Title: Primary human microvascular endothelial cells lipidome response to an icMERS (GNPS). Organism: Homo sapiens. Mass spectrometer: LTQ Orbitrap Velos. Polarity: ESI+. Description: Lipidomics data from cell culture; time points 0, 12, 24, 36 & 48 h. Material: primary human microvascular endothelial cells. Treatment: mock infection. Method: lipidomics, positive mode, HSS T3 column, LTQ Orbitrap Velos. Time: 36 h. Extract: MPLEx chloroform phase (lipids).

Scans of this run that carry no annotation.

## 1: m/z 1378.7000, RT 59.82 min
peakList <- data.frame(mz = c(311.3231, 796.1932, 810.6536, 823.9469, 838.9192, 944.9210, 1012.8029, 1014.0236, 1014.9535, 1174.9280, 1176.9777, 1242.3427, 1360.0067, 1361.0331),
  y = c(6, 12, 29, 24, 10, 12, 72, 24, 100, 14, 74, 7, 18, 17))

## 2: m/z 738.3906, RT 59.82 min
peakList <- data.frame(mz = c(184.0762, 266.2019, 283.3247, 311.3781, 361.3489, 368.2648, 378.3993, 482.4785, 551.6200, 558.7416, 614.9025, 626.4861, 641.7531, 663.6808, 664.5493, 665.4562, 677.9470, 680.7339, 695.6791, 719.9960, 720.7831, 721.6794),
  y = c(11, 100, 15, 44, 37, 11, 65, 48, 23, 15, 10, 11, 15, 11, 50, 60, 22, 11, 72, 19, 24, 19))

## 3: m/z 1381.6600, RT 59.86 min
peakList <- data.frame(mz = c(428.1674, 568.6456, 731.4446, 736.6593, 786.8049, 797.7598, 798.6001, 812.8494, 814.8842, 815.8611, 824.5594, 842.7961, 1014.8503, 1015.8540, 1017.0074, 1017.8109, 1178.1346, 1178.8052, 1219.0663, 1230.8053, 1362.7947, 1363.9020),
  y = c(16, 28, 16, 24, 17, 39, 90, 13, 61, 39, 26, 20, 41, 100, 22, 20, 90, 34, 26, 17, 35, 21))

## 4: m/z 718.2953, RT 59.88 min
peakList <- data.frame(mz = c(184.0452, 364.3128, 378.2443, 379.2861, 380.4215, 478.3115, 577.5803, 699.5980, 700.6713),
  y = c(71, 5, 13, 13, 9, 4, 100, 14, 15))

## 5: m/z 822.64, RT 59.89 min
peakList <- data.frame(mz = c(184.0302, 681.6562, 762.6838, 763.6403),
  y = c(38, 100, 6, 14))

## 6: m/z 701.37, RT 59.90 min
peakList <- data.frame(mz = c(195.1288, 307.3516, 323.3865, 324.3639, 325.3615, 326.3465, 327.3577, 341.9737, 343.1023, 344.0431, 369.9770, 569.6947, 571.0244, 585.1909, 641.8068, 644.0029, 645.5058, 682.8030, 683.8693, 684.5316),
  y = c(4, 24, 36, 62, 84, 19, 15, 24, 24, 4, 5, 6, 5, 4, 13, 6, 6, 21, 100, 76))

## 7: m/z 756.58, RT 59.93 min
peakList <- data.frame(mz = c(95.0853, 184.0737, 267.2876, 363.2899, 364.2894, 365.2693, 366.2679, 391.3212, 392.3242, 393.3275, 615.5718),
  y = c(4, 9, 4, 10, 19, 17, 7, 49, 100, 74, 21))

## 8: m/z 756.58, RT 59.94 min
peakList <- data.frame(mz = c(267.3199, 364.3519, 365.3137, 366.2746, 391.4349, 392.3818, 393.3564, 394.3210, 615.6523, 737.6979, 738.6613),
  y = c(5, 85, 100, 44, 25, 56, 52, 11, 100, 8, 40))

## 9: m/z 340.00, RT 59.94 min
peakList <- data.frame(mz = c(91.0084, 104.0162, 105.0242, 118.9917, 121.0193, 124.0229, 130.9916, 168.9884, 196.9834, 218.9856, 230.0213, 263.0115, 276.0431),
  y = c(5, 7, 5, 4, 8, 4, 80, 5, 24, 9, 7, 6, 100))

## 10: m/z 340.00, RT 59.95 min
peakList <- data.frame(mz = c(104.0366, 111.1471, 121.1419, 124.0343, 131.0699, 137.1489, 149.1584, 168.8354, 196.9812, 219.0547, 247.3059, 263.0905, 265.3109, 266.1677, 276.0357, 322.3186, 323.1588),
  y = c(13, 9, 5, 5, 7, 6, 5, 5, 4, 18, 11, 32, 25, 5, 100, 16, 5))

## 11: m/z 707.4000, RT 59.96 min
peakList <- data.frame(mz = c(184.0467, 322.0067, 333.3413, 351.3550, 651.5780, 688.9056, 690.3006),
  y = c(26, 100, 25, 92, 5, 11, 88))

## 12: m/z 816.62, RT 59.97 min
peakList <- data.frame(mz = c(184.0530, 185.0961, 186.0909, 432.4333, 631.7015),
  y = c(54, 15, 5, 4, 100))

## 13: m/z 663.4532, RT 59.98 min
peakList <- data.frame(mz = c(439.2037, 495.2666, 551.3297, 607.3925),
  y = c(13, 100, 75, 21))

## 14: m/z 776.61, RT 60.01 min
peakList <- data.frame(mz = c(184.0358, 392.2941, 591.6126, 635.5812, 653.5994, 733.5633, 758.6829),
  y = c(100, 9, 14, 13, 5, 88, 5))

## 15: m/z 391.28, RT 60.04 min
peakList <- data.frame(mz = c(71.0913, 113.0998, 148.9876, 167.0165, 261.0197, 279.1104, 292.3182, 293.3434, 299.2811, 317.3606, 373.3361),
  y = c(12, 25, 100, 21, 12, 88, 15, 7, 7, 5, 6))

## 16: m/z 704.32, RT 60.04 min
peakList <- data.frame(mz = c(184.0919, 185.1138, 364.4217, 365.3259, 378.3789, 390.2158, 391.4273, 392.3394, 475.5746, 539.6828, 563.6801, 571.7214, 591.5383, 619.6480, 643.8226, 645.6760, 648.5560, 656.8641, 668.7508, 685.8388, 686.7110, 687.8203),
  y = c(100, 5, 23, 14, 10, 8, 11, 84, 8, 5, 47, 6, 5, 7, 6, 7, 5, 5, 8, 41, 74, 20))

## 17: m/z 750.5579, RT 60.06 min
peakList <- data.frame(mz = c(99.9692, 140.0598, 161.9740, 167.8539, 184.0736, 185.0767, 186.0788, 201.7736, 202.9270, 240.0226, 274.9797, 289.2160, 361.2773, 387.2891, 431.9227, 485.0569, 504.8024, 512.2089, 605.8218, 684.4189),
  y = c(5, 4, 4, 5, 100, 24, 8, 5, 5, 5, 5, 5, 12, 13, 5, 4, 4, 5, 5, 5))

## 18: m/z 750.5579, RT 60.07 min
peakList <- data.frame(mz = c(184.0539, 185.2196, 340.1032, 361.3727, 364.2297, 387.3630, 390.2559, 392.4526, 393.4818, 411.0249, 464.3266, 565.4784, 609.6322, 651.7097, 663.4478, 664.3440, 690.7877, 707.6976, 715.6667, 732.6304, 733.7679),
  y = c(62, 10, 7, 31, 46, 22, 100, 10, 5, 6, 5, 12, 16, 5, 25, 5, 6, 7, 6, 36, 5))

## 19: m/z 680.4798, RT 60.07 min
peakList <- data.frame(mz = c(311.3018, 340.0503, 537.5829, 603.7122, 644.7062, 645.8641, 662.7184, 663.5605),
  y = c(100, 4, 12, 4, 7, 5, 40, 61))

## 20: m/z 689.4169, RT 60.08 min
peakList <- data.frame(mz = c(184.0733, 521.3175, 577.3810, 633.4428),
  y = c(6, 44, 100, 92))

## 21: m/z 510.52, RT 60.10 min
peakList <- data.frame(mz = c(311.3186, 326.2950, 491.6811, 492.7597, 493.5347),
  y = c(4, 10, 5, 44, 100))

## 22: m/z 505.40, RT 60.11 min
peakList <- data.frame(mz = c(109.1415, 123.1582, 137.1798, 151.1662, 169.1046, 193.2173, 281.2526, 309.3299, 337.3750, 351.3681, 365.3703, 379.4482, 407.3686, 421.3952, 435.3541, 447.5112, 449.4386, 459.5336, 469.5379, 486.6688, 487.5207, 488.4315),
  y = c(6, 9, 10, 13, 6, 8, 8, 8, 7, 8, 5, 10, 7, 7, 5, 6, 9, 7, 6, 6, 100, 6))

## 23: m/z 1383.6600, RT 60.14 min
peakList <- data.frame(mz = c(552.7003, 663.9184, 692.9208, 693.8812, 694.8503, 712.4248, 746.7264, 788.8026, 798.8553, 799.8075, 815.1617, 815.9401, 817.1033, 1016.9192, 1017.9286, 1018.9712, 1109.6145, 1174.4824, 1177.8400, 1179.1448, 1181.0664, 1233.9948),
  y = c(27, 13, 18, 18, 18, 23, 28, 21, 34, 100, 99, 40, 24, 37, 97, 42, 13, 18, 24, 77, 51, 18))

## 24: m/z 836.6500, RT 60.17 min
peakList <- data.frame(mz = c(184.0792, 651.6595, 653.6550, 695.7187, 776.8878, 777.6985),
  y = c(100, 59, 13, 11, 7, 54))

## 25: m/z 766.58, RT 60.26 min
peakList <- data.frame(mz = c(361.2972, 378.2499, 406.3356, 625.5967, 748.6277),
  y = c(24, 5, 100, 7, 15))

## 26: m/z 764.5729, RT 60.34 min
peakList <- data.frame(mz = c(102.1276, 184.0736, 185.0773, 186.0780),
  y = c(100, 70, 13, 5))

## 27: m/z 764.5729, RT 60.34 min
peakList <- data.frame(mz = c(184.0729, 185.0617, 186.1508, 292.3535, 378.3875, 404.4005, 579.6372, 623.6277, 639.7562, 721.6795, 746.8432),
  y = c(70, 15, 5, 7, 4, 4, 100, 9, 5, 15, 4))

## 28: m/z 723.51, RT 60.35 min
peakList <- data.frame(mz = c(101.9908, 106.1089, 117.9471, 121.0454, 146.9821, 184.0735, 185.0775, 186.0774, 253.7913, 340.0044, 371.0475, 372.0505, 373.0433, 463.0404, 464.1747, 494.3346, 608.3934, 615.5844, 639.3395, 656.9152, 667.4863, 704.4567),
  y = c(4, 5, 5, 4, 7, 100, 21, 17, 4, 20, 79, 47, 77, 5, 4, 5, 9, 5, 4, 5, 14, 4))

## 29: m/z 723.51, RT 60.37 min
peakList <- data.frame(mz = c(184.0421, 185.1105, 339.9474, 349.3407, 371.0569, 372.0364, 373.0028, 424.3394, 451.4531, 452.4318, 538.0923, 566.1480, 575.5935, 576.6029, 599.5511, 608.4062, 663.5280, 664.5032, 667.6033, 704.7499, 705.8717, 706.4814),
  y = c(32, 10, 21, 25, 83, 52, 71, 9, 27, 27, 10, 13, 10, 38, 19, 11, 36, 96, 44, 21, 83, 100))

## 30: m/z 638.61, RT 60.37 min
peakList <- data.frame(mz = c(283.2636, 311.2948),
  y = c(98, 100))

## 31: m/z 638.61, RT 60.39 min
peakList <- data.frame(mz = c(283.3200, 311.3470, 356.3767, 620.7515),
  y = c(86, 100, 4, 6))

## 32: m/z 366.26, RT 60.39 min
peakList <- data.frame(mz = c(92.0031, 109.1002, 138.0549, 197.0597, 268.2912, 301.7253, 321.2980, 349.3452, 352.2270),
  y = c(22, 25, 64, 100, 53, 24, 55, 26, 23))

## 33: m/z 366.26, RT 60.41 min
peakList <- data.frame(mz = c(97.0896, 111.1220, 124.0281, 137.1435, 138.0733, 168.1785, 204.1019, 255.0130, 266.2036, 285.3368, 292.3235, 293.2847, 303.3603, 306.3008, 310.2523, 311.3627, 330.3543, 338.2476, 339.3542, 340.2200, 348.3112, 349.3792),
  y = c(9, 15, 7, 10, 7, 13, 18, 11, 27, 13, 7, 14, 19, 16, 10, 19, 12, 18, 23, 9, 100, 89))

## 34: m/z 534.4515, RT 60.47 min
peakList <- data.frame(mz = c(458.6628, 476.6565, 498.6507, 506.6595, 516.4970, 517.5127),
  y = c(4, 10, 18, 8, 100, 15))

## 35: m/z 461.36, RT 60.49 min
peakList <- data.frame(mz = c(83.0768, 85.1040, 99.1141, 113.1376, 141.1307, 149.0256, 155.1324, 289.0906, 302.1711, 303.1724, 307.1928, 321.1598, 443.5204, 444.4678),
  y = c(9, 47, 43, 9, 85, 19, 66, 100, 6, 87, 49, 36, 33, 5))

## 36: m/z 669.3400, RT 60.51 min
peakList <- data.frame(mz = c(283.2636, 284.2672, 311.2948, 312.2982, 313.2530),
  y = c(100, 17, 99, 18, 5))

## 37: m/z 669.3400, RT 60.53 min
peakList <- data.frame(mz = c(283.2512, 284.2132, 295.2599, 311.3294, 312.3119, 313.2475, 339.3228, 340.0082, 387.2866, 613.5510, 650.6702, 651.6060, 652.3499),
  y = c(94, 17, 18, 100, 18, 6, 7, 5, 6, 10, 18, 41, 16))

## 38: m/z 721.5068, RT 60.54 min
peakList <- data.frame(mz = c(184.0736, 185.0772, 371.0474),
  y = c(100, 12, 88))

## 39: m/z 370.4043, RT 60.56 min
peakList <- data.frame(mz = c(96.1020, 112.1400, 138.9273, 141.1644, 160.9350, 183.1571, 204.1995, 218.0883, 242.2250, 266.7214, 296.2568, 300.3534, 307.1964, 312.0406, 314.3051, 326.9504, 335.2974, 354.1188),
  y = c(20, 49, 31, 97, 32, 24, 40, 53, 86, 38, 17, 46, 63, 59, 100, 23, 28, 55))

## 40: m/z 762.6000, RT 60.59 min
peakList <- data.frame(mz = c(184.0612, 185.0668, 294.3253, 577.5677, 620.6309, 621.6100, 638.6270),
  y = c(100, 5, 28, 14, 7, 42, 7))

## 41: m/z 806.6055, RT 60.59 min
peakList <- data.frame(mz = c(91.0540, 93.0697, 95.0854, 105.0698, 107.0855, 109.1012, 119.0856, 121.1013, 133.1013, 135.1170, 184.0736, 292.3005, 320.3316, 389.3056, 390.2772, 391.3209, 417.3365, 418.3084),
  y = c(5, 6, 9, 4, 6, 6, 5, 8, 4, 6, 16, 5, 9, 100, 10, 10, 53, 21))

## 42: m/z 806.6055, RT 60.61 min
peakList <- data.frame(mz = c(389.3609, 390.3004, 416.3498, 417.4656, 418.3506, 665.6699, 762.6687, 788.6552),
  y = c(36, 42, 10, 24, 100, 18, 4, 21))

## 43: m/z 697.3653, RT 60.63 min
peakList <- data.frame(mz = c(305.3451, 323.3190, 339.9815, 679.0741, 680.3329),
  y = c(16, 100, 30, 8, 79))

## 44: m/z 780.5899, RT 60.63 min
peakList <- data.frame(mz = c(389.3915, 390.3525, 391.7198, 392.3296, 639.6744, 762.6785),
  y = c(46, 7, 7, 100, 6, 15))

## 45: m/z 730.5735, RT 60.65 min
peakList <- data.frame(mz = c(313.2883, 339.3461, 364.3479, 367.3526, 392.3130, 418.3266, 712.6541),
  y = c(5, 6, 100, 35, 25, 30, 22))

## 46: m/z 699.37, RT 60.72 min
peakList <- data.frame(mz = c(305.3717, 307.3835, 323.3427, 324.3632, 340.1377, 341.0697, 342.0471, 411.4177, 425.3834, 426.3809, 440.3691, 453.4201, 454.4300, 475.3550, 523.7572, 524.5855, 552.7303, 568.7518, 643.5102, 680.4146, 681.7997, 682.5084),
  y = c(10, 16, 93, 58, 31, 14, 22, 12, 26, 43, 10, 16, 39, 17, 13, 22, 28, 15, 13, 13, 93, 100))

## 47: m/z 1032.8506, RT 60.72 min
peakList <- data.frame(mz = c(97.0365, 133.0859, 205.1969, 209.9308, 250.3133, 281.2477, 309.2790, 334.1242, 370.4050, 397.4107, 479.8379, 510.8239, 513.6801, 515.1172, 587.0914, 740.0637, 826.4026, 841.2026),
  y = c(6, 9, 6, 6, 6, 51, 100, 6, 20, 6, 6, 6, 7, 7, 6, 6, 7, 6))

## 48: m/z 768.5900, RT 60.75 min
peakList <- data.frame(mz = c(184.0755, 364.3363, 378.3121, 379.3411, 390.3331, 391.3717, 392.3606, 404.3529, 405.3597, 406.3468, 627.6609, 709.6303, 725.6664, 750.7110),
  y = c(7, 65, 100, 6, 17, 44, 7, 4, 32, 9, 63, 10, 6, 32))

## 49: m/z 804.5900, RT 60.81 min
peakList <- data.frame(mz = c(120.9662, 164.0085, 184.0735, 185.0772, 186.0779, 385.2737, 641.5843, 662.5562, 663.5605, 760.5341, 761.5394),
  y = c(9, 24, 100, 19, 5, 12, 6, 9, 10, 25, 36))

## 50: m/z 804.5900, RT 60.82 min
peakList <- data.frame(mz = c(184.0481, 385.2848, 420.3464, 619.6011, 663.5786, 680.6042, 760.6201, 761.6135, 786.6569),
  y = c(12, 31, 100, 6, 4, 4, 33, 16, 15))

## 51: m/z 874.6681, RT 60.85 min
peakList <- data.frame(mz = c(184.0550, 689.7137, 733.6981, 814.7986, 815.7106),
  y = c(100, 45, 30, 5, 9))

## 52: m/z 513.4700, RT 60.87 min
peakList <- data.frame(mz = c(145.0529, 173.1329, 187.1020, 201.1355, 202.1832, 219.1575, 243.1915, 261.2215, 457.3726, 495.5592, 496.5933),
  y = c(5, 28, 6, 100, 5, 8, 16, 4, 7, 12, 11))

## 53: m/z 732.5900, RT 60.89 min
peakList <- data.frame(mz = c(184.0701, 255.2760, 283.3400, 311.3318, 314.2972, 339.3766, 340.3434, 341.3402, 364.3437, 365.3361, 366.3289, 367.3713, 368.3498, 369.3673, 392.3612, 393.3692, 394.3542, 418.3881, 419.3814, 420.3641, 591.6688, 714.6628),
  y = c(25, 7, 7, 7, 5, 13, 22, 14, 71, 100, 56, 18, 38, 29, 54, 85, 52, 16, 25, 19, 52, 76))

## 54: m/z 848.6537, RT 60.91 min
peakList <- data.frame(mz = c(184.0614, 526.3282, 663.7454, 707.6802, 788.6320, 789.7390),
  y = c(100, 6, 7, 28, 7, 13))

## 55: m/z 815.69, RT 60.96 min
peakList <- data.frame(mz = c(125.0000, 184.0736, 185.0771, 186.0778),
  y = c(11, 100, 21, 7))

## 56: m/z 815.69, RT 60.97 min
peakList <- data.frame(mz = c(184.0652, 185.0365, 186.0051, 797.7313),
  y = c(100, 26, 8, 31))

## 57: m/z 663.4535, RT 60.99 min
peakList <- data.frame(mz = c(495.2661, 551.3292, 607.3920, 663.4540),
  y = c(14, 77, 100, 45))

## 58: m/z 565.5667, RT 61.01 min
peakList <- data.frame(mz = c(281.3440, 282.2911, 299.3333, 310.3462, 327.3693, 547.6259, 548.6122),
  y = c(100, 22, 30, 23, 37, 25, 6))

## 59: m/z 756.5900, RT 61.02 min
peakList <- data.frame(mz = c(339.2715, 364.2861, 367.3155, 390.2811, 392.3014, 393.3333, 418.3101, 446.3547, 615.6082, 738.6292),
  y = c(5, 9, 28, 100, 6, 10, 27, 4, 31, 21))

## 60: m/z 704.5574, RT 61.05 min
peakList <- data.frame(mz = c(313.3181, 392.3451, 686.6964),
  y = c(20, 100, 13))

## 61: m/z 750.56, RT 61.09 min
peakList <- data.frame(mz = c(184.0853, 185.0869, 186.0664, 364.3302, 390.3130, 626.7325, 663.5511),
  y = c(100, 28, 7, 5, 7, 19, 5))

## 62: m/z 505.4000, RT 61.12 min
peakList <- data.frame(mz = c(109.1185, 127.0956, 151.1690, 263.3300, 379.3366, 469.5056, 487.5444, 488.5512),
  y = c(7, 5, 7, 5, 5, 7, 100, 6))

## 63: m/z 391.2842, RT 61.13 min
peakList <- data.frame(mz = c(113.1266, 149.0596, 167.0471, 261.1271, 279.2028, 294.3247),
  y = c(26, 100, 21, 12, 82, 8))
